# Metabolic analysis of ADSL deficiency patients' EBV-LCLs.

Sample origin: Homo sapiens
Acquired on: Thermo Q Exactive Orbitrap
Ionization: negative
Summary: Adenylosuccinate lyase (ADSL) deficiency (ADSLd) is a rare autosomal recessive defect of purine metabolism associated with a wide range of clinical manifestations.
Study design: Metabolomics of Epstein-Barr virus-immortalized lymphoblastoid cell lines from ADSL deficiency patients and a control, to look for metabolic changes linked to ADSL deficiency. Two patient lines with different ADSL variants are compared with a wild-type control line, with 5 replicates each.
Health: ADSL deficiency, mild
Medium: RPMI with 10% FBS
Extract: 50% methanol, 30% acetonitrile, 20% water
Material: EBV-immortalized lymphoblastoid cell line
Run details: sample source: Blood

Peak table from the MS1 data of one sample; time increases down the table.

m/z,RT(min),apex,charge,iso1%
109.030,10.95,5.9e4,-,-
253.145,10.95,5.8e4,-,-
307.115,10.95,5.5e4,-,-
153.056,10.95,5.0e4,-,-
305.996,10.97,2.8e5,-,-
191.056,10.97,1.9e5,-,-
259.977,10.97,1.4e5,-,-
140.919,10.97,9.6e4,-,-
331.014,10.97,9.6e4,-,-
185.118,10.97,8.5e4,-,-
461.097,10.97,8.3e4,-,-
94.984,10.97,8.3e4,-,-
152.072,10.97,6.9e4,-,-
227.129,10.97,6.3e4,-,-
239.093,10.97,5.5e4,-,-
137.001,10.97,5.1e4,-,-
194.005,10.99,3.0e5,-,-
189.040,10.99,1.7e5,-,-
216.013,10.99,1.2e5,-,-
93.018,10.99,1.1e5,-,-
205.832,10.99,9.1e4,-,-
243.087,10.99,8.1e4,-,-
269.103,10.99,6.1e4,-,-
225.077,10.99,5.2e4,-,-
132.016,11.01,3.5e5,-,-
132.037,11.01,2.5e5,-,-
187.988,11.01,2.1e5,-,-
132.043,11.01,1.9e5,-,-
86.025,11.01,1.8e5,-,-
309.032,11.01,1.6e5,-,-
99.057,11.01,1.3e5,-,-
174.032,11.01,1.3e5,-,-
442.070,11.01,1.0e5,-,-
143.916,11.01,9.0e4,-,-
483.078,11.01,8.1e4,-,-
201.041,11.01,7.5e4,-,-
187.025,11.01,7.3e4,-,-
180.813,11.01,7.1e4,-,-
175.061,11.04,4.5e5,-,-
133.027,11.04,3.6e5,-,-
265.068,11.04,1.4e5,-,-
359.061,11.04,1.2e5,-,-
343.119,11.04,1.0e5,-,-
492.099,11.04,1.0e5,-,-
470.116,11.04,9.0e4,-,-
205.961,11.04,7.1e4,-,-
280.983,11.04,6.0e4,-,-
514.081,11.04,5.8e4,-,-
283.155,11.04,5.2e4,-,-
219.208,11.04,5.0e4,-,-
129.056,11.06,4.9e5,-,-
337.079,11.06,4.8e5,-,-
160.061,11.06,2.4e5,-,-
131.083,11.06,1.6e5,-,-
166.023,11.06,1.0e5,-,-
85.004,11.06,7.6e4,-,-
309.047,11.06,5.0e4,-,-
382.551,11.08,2.3e5,-,-
489.143,11.08,1.3e5,-,-
131.054,11.08,7.5e4,-,-
139.976,11.08,6.6e4,-,-
269.213,11.08,6.6e4,-,-
95.962,11.10,4.7e5,-,-
125.900,11.10,3.4e5,-,-
132.047,11.10,2.6e5,-,-
132.049,11.10,1.2e5,-,-
98.974,11.10,1.0e5,-,-
132.019,11.10,9.1e4,-,-
111.045,11.10,8.8e4,-,-
92.996,11.10,8.5e4,-,-
245.056,11.10,7.9e4,-,-
155.983,11.10,7.8e4,-,-
542.127,11.10,6.0e4,-,-
251.148,11.10,5.5e4,-,-
427.126,11.12,5.6e5,1,15
138.980,11.12,2.6e5,-,-
337.094,11.12,1.7e5,-,-
132.039,11.12,1.4e5,-,-
213.017,11.12,1.3e5,-,-
94.993,11.12,1.2e5,-,-
243.099,11.12,1.1e5,-,-
260.036,11.12,9.2e4,-,-
167.035,11.12,7.3e4,-,-
87.020,11.12,6.8e4,-,-
238.017,11.12,6.6e4,-,-
164.083,11.12,6.4e4,-,-
281.003,11.12,5.7e4,-,-
411.131,11.12,5.6e4,-,-
226.049,11.14,4.0e5,-,-
118.952,11.14,3.0e5,-,-
200.069,11.14,2.6e5,-,-
365.125,11.14,2.2e5,-,-
174.947,11.14,2.0e5,-,-
548.192,11.14,1.9e5,-,-
328.042,11.14,1.3e5,-,-
520.145,11.14,1.1e5,-,-
218.035,11.14,9.7e4,-,-
166.027,11.14,9.4e4,-,-
152.927,11.14,9.3e4,-,-
96.973,11.14,9.2e4,-,-
